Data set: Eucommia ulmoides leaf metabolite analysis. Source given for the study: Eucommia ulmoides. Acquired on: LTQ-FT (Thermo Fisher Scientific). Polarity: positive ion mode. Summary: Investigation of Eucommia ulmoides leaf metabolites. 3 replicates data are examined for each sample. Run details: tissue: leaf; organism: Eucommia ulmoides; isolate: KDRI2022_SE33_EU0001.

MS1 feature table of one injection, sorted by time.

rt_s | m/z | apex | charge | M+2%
2019 | 428.248 | 1.5e4 | - | -
2021 | 393.186 | 2.1e4 | - | -
2023 | 308.001 | 4.8e4 | - | -
2023 | 236.184 | 1.3e4 | - | -
2025 | 393.189 | 5.9e4 | 1 | -
2025 | 371.207 | 4.2e4 | - | -
2025 | 351.071 | 1.8e4 | - | -
2025 | 765.215 | 1.4e4 | - | -
2027 | 388.233 | 3.7e4 | - | -
2027 | 529.262 | 2.7e4 | 1 | -
2027 | 524.307 | 2.1e4 | - | -
2029 | 607.216 | 3.4e4 | - | -
2029 | 602.260 | 2.9e4 | - | -
2029 | 395.192 | 2.7e4 | - | -
2029 | 585.233 | 2.6e4 | - | -
2029 | 390.248 | 2.1e4 | - | -
2029 | 454.121 | 1.8e4 | - | -
2030 | 311.995 | 1.7e4 | - | -
2032 | 428.249 | 7.7e4 | 1 | -
2032 | 433.205 | 7.6e4 | 1 | -
2032 | 395.201 | 2.9e4 | - | -
2033 | 373.219 | 6.5e4 | - | -
2033 | 373.213 | 6.2e4 | 1 | -
2033 | 395.194 | 3.8e4 | - | -
2033 | 805.421 | 3.1e4 | - | -
2033 | 767.419 | 2.8e4 | - | -
2033 | 433.192 | 2.0e4 | - | -
2033 | 433.200 | 2.0e4 | - | -
2033 | 428.237 | 1.9e4 | - | -
2033 | 764.300 | 1.7e4 | 1 | -
2033 | 411.223 | 1.6e4 | - | -
2033 | 471.657 | 1.6e4 | - | -
2035 | 769.269 | 7.0e4 | 1 | -
2035 | 905.231 | 5.6e4 | 1 | -
2035 | 390.249 | 3.6e4 | - | -
2035 | 729.241 | 2.5e4 | 1 | -
2035 | 373.227 | 2.0e4 | - | -
2035 | 395.210 | 1.8e4 | - | -
2035 | 1062.396 | 1.7e4 | - | -
2035 | 328.089 | 1.6e4 | - | -
